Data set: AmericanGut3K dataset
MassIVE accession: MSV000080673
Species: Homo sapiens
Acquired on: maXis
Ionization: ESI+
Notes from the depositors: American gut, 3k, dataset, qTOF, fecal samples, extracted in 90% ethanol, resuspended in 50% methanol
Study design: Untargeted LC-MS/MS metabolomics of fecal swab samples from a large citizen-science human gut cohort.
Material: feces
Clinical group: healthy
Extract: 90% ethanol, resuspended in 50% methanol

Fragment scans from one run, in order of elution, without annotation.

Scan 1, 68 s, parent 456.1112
# Medium [5–20 %]
83.086	98.981	152.961	153.950	170.940	170.976	171.953	183.983	189.966	190.840	204.966	217.128	250.937	252.016	268.943	276.039	286.914	307.040	309.025	348.987	351.018	353.019	390.000	415.098	417.086	434.109	435.087	449.083	451.107	456.116
# Strong [20–50 %]
168.938	186.946	284.917	366.993
# Very strong [> 50 %]
188.987	433.099

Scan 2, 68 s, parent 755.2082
# Weak [≤ 5 %]
286.953	332.015	397.164	432.118	518.183	586.141
# Medium [5–20 %]
152.963	153.948	170.975	171.959	218.023	250.929	333.017	350.046	397.098	434.107	451.107	512.076	514.202	529.113	532.219	576.135	577.141	578.162	585.641	594.078	597.160	598.024
# Strong [20–50 %]
100.113	188.987	268.947	351.021	433.101	595.153	596.144
# Very strong [> 50 %]
594.150

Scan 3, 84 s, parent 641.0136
# Strong [20–50 %]
323.985	372.094	457.986	583.178	622.032	635.781
# Very strong [> 50 %]
252.026	424.451	430.938	473.944	494.814	510.908	529.012	560.911	602.023	641.015

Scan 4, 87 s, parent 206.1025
# Weak [≤ 5 %]
84.961	130.949	131.075	133.086	147.062	149.064	161.090	176.931	182.935	186.979	200.979
# Medium [5–20 %]
115.053	118.069	144.080	159.089
# Strong [20–50 %]
146.061	189.074
# Very strong [> 50 %]
188.070

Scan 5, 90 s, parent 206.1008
# Weak [≤ 5 %]
115.053	117.064	132.083	147.063	147.094	147.959	168.918	175.980	178.950	182.956	185.028	188.028	199.931
# Medium [5–20 %]
118.066	142.063	143.076	144.083	159.090	170.064	189.078
# Strong [20–50 %]
146.060
# Very strong [> 50 %]
188.070

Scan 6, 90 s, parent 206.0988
# Weak [≤ 5 %]
115.052	117.070	133.083	142.068	147.065	158.985	159.093	168.919	170.058	176.933	190.067
# Medium [5–20 %]
118.064	132.082	143.070	144.079	189.073
# Strong [20–50 %]
146.059
# Very strong [> 50 %]
188.070

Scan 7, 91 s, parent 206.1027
# Weak [≤ 5 %]
115.054	117.057	119.062	128.044	130.066	141.055	142.068	143.076	144.050	144.078	147.062	148.068	170.062	171.058	172.977	189.036	206.099
# Medium [5–20 %]
118.063	132.082	159.091	189.074
# Strong [20–50 %]
146.060
# Very strong [> 50 %]
188.071

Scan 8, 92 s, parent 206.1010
# Weak [≤ 5 %]
96.905	117.055	130.069	132.083	141.068	142.066	143.073	145.081	146.033	147.065	149.823	152.105	159.094	160.070	163.029	170.059	177.967	187.994	206.101
# Medium [5–20 %]
118.066	144.077	189.073
# Strong [20–50 %]
146.060
# Very strong [> 50 %]
188.070

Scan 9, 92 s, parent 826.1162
# Weak [≤ 5 %]
356.910	569.221
# Medium [5–20 %]
144.077	188.072	189.075	199.092	206.110	230.972	249.904	316.917	335.239	350.951	352.946	365.960	392.139	393.982	413.970	456.057	476.002	511.976	539.986	555.812	560.960	568.725	621.954	624.025	661.506	673.941	714.709	716.361	724.156	736.672	759.347
# Strong [20–50 %]
623.039
# Very strong [> 50 %]
205.098	622.027

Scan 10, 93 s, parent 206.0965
# Weak [≤ 5 %]
115.051	132.082	143.072	159.094	160.075	171.095	188.019	198.043
# Medium [5–20 %]
118.065	144.082	170.062	189.075
# Strong [20–50 %]
146.060
# Very strong [> 50 %]
188.070

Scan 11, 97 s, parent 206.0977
# Weak [≤ 5 %]
115.054	116.052	128.051	130.068	133.978	142.065	143.053	143.073	145.084	146.029	147.069	149.014	149.129	155.060	163.079	170.066	176.968	184.968	187.844	190.077	206.096
# Medium [5–20 %]
118.064	132.079	159.093	189.073
# Strong [20–50 %]
144.080	146.059
# Very strong [> 50 %]
188.071

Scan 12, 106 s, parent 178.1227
# Medium [5–20 %]
89.059	128.948	130.998	132.006	149.939	154.941	155.978
# Strong [20–50 %]
119.051
# Very strong [> 50 %]
178.124
